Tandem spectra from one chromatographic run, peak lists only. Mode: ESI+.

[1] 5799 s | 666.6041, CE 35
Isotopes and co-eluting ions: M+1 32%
648.5532 999
631.8321 458
630.8823 386
493.8107 295
227.9544 292
649.3358 248
606.4171 222
582.7442 189
617.4941 176
197.0207 171
554.0871 154
521.6751 154
248.8182 138
607.4193 133
451.3120 133
437.3931 115
634.8758 114
585.4630 108
552.2598 103
536.3730 103
605.3076 102
612.0738 100
312.8254 97
366.2374 97
191.2161 97
299.1777 91
459.2890 91
339.3319 81
374.8840 80
509.3953 80
599.7422 80
389.2556 69
350.8765 69
211.1567 68
278.8911 68
568.2739 63

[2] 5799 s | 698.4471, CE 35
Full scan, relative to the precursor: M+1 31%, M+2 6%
503.5380 999
647.3453 916
682.0628 682
502.6672 656
682.9459 357
501.4069 326
629.6177 285
463.4654 257
411.8380 234
379.1623 197
637.3470 179
580.3470 155
409.4838 145
224.0773 144
398.9903 133
664.4633 131
263.0439 122
288.0393 117
654.0016 105
533.5280 105
575.3323 104
384.0536 95
606.9603 95
243.0419 95
683.6722 93
665.3605 91
585.8547 91
337.1982 91
333.2406 88
611.4213 83
336.2572 82
527.5108 81
465.2458 73
534.6620 73
456.4803 69
301.1614 68

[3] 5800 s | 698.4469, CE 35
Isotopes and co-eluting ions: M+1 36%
502.5081 999
646.4573 950
501.4304 449
664.3125 360
681.1686 223
645.4379 178
663.6469 175
565.3644 149
365.2134 131
520.3997 122
484.1183 111
307.2881 100
465.8214 97
448.3575 93
611.1445 59
623.3237 55
625.3337 54
311.3340 53
531.2962 50
313.3298 47
453.3207 47
649.2577 45
551.4220 45
481.2879 45
601.8880 45
627.4294 45
323.1939 45
628.4024 45
392.2492 42
507.3893 41
241.2315 41
320.1457 41
641.9092 40
434.0639 39
639.3450 38
598.6934 38

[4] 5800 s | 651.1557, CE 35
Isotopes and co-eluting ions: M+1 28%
271.0679 999
519.1618 680
565.0800 63
433.0745 55
403.1672 30
475.1462 28
633.3019 22
313.0996 12

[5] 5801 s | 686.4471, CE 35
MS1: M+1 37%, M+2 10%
489.3137 999
507.3607 204
633.4288 156
471.4490 138
651.1249 61
229.0675 55
383.1873 30
668.9785 29
597.3771 26
312.8394 22
489.9348 21
474.4966 21
429.1190 20
494.8361 20
353.1512 19
449.4304 18
397.3254 16
504.4189 16
454.5057 16
433.5207 16
456.5189 15
407.4138 15
355.2054 15
615.4866 14
442.9539 13
411.3878 13
667.4713 13
367.1836 12
264.8752 11
420.4834 11
316.1736 10
263.1852 10

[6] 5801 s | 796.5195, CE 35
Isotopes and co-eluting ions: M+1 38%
779.6141 999
491.3285 898
634.4471 846
778.9849 839
706.3907 797
593.4937 767
761.7123 687
581.4416 590
456.3627 527
722.5911 420
547.2369 405
624.5604 384
736.2870 383
263.0238 352
635.4855 351
262.1076 339
599.4355 320
434.2947 288
598.2578 288
777.9811 288
555.4431 273
704.0283 272
751.9885 256
539.2349 241
737.4069 240
501.0734 227
768.8920 224
413.3998 214
564.2934 208
612.4138 181
675.1337 177
710.4938 176
664.6584 161
764.5324 160
752.7062 160
288.1703 145

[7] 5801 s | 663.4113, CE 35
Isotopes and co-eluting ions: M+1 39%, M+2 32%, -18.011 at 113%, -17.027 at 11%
645.3317 999
522.4686 869
607.3256 695
551.2518 431
521.5738 298
501.4882 276
241.2032 232
533.1381 216
644.5797 177
627.4264 177
363.3192 163
605.3102 147
339.2870 132
579.4416 131
563.6057 130
519.4074 124
491.0510 121
242.0592 118
333.1188 106
609.2822 104
449.3027 104
603.0948 97
359.1798 94
385.3794 93
561.7652 83
531.4487 78
535.4420 76
388.2797 69
475.2003 68
588.2606 66
433.2819 64
591.5296 59
447.3416 57
589.2330 57
309.2698 57
458.9672 57

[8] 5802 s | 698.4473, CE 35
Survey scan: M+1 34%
502.4488 999
646.4164 716
501.6755 460
681.3735 207
664.5441 152
680.3665 133
663.7429 130
520.4048 113
645.6140 95
628.6285 89
563.3453 70
561.4585 63
409.8577 58
465.1822 55
682.2823 51
287.1700 50
599.0560 50
273.2104 48
641.6839 46
601.5723 45
519.3125 42
233.1478 40
444.5356 40
625.5555 40
611.4282 40
263.1363 39
617.6362 39
341.2248 34
385.2044 34
639.4487 34
350.3470 34
591.1194 31
313.3094 30
531.0597 29
453.5560 29
439.3977 28

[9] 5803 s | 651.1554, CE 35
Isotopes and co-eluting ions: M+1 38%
271.0688 999
519.1692 565
565.1809 50
433.1218 48
475.1475 29
403.1432 29
633.4252 26
381.2962 21
632.4727 19
501.1015 11
313.2221 11

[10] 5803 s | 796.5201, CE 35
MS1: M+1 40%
491.3031 999
778.5587 836
743.4195 772
599.3680 530
779.6916 483
722.5305 447
634.4709 424
390.8352 416
668.7784 411
730.2960 399
329.3993 395
543.7877 374
736.1541 327
282.1186 314
551.2773 314
737.3118 270
581.3140 254
666.5410 254
556.5092 221
553.1216 194
710.1317 193
760.1253 193
635.3807 182
451.3979 182
540.3883 182
596.1785 170
670.9238 159
523.0789 158
694.0606 158
659.1891 157
750.6442 145
649.4582 145
356.8604 134
227.1609 133
349.8919 122
680.2806 121

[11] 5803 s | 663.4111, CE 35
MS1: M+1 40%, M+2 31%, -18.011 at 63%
522.4281 999
645.1743 751
607.3234 535
521.3423 350
551.3303 335
627.7988 268
501.4579 242
627.1764 237
601.7118 164
603.3924 119
475.4033 117
609.6240 111
339.3584 110
535.6364 109
514.1769 109
383.4515 90
461.3178 86
531.0517 82
385.3161 80
533.2194 80
471.4395 74
605.5938 74
589.6310 74
423.3875 68
541.7747 64
567.3733 62
392.8826 62
320.8907 60
443.5211 57
529.1918 54
323.1222 53
483.2170 51
309.2856 49
598.9448 45
279.2874 43
515.6254 43

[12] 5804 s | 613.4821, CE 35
595.5969 999
521.3306 498
539.5465 248
577.4214 144
503.5200 139
337.1097 132
305.3476 132
355.2825 86
543.7008 84
489.4426 82
485.3184 81
594.9860 77
335.1721 71
333.1888 65
557.4357 65
559.4903 64
413.3439 63
417.3334 61
251.1475 58
297.3433 57
315.2120 51
477.5115 50
553.2210 50
431.1360 49
401.4676 47
411.3148 46
323.3855 46
241.2115 45
331.3992 44
529.3351 42
483.2383 41
397.4533 41
237.0260 39
275.2609 38
301.2838 38
308.2296 37

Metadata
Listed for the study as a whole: Petroselinum crispum, blank sample
Acquired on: LTQ-FT (Thermo Fisher Scientific)
Run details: tissue: shoot; treatment: greenhouse grown, 34S labeled; cultivar: Paramount; organism: Petroselinum crispum
Project: LC-MS analysis of parsley
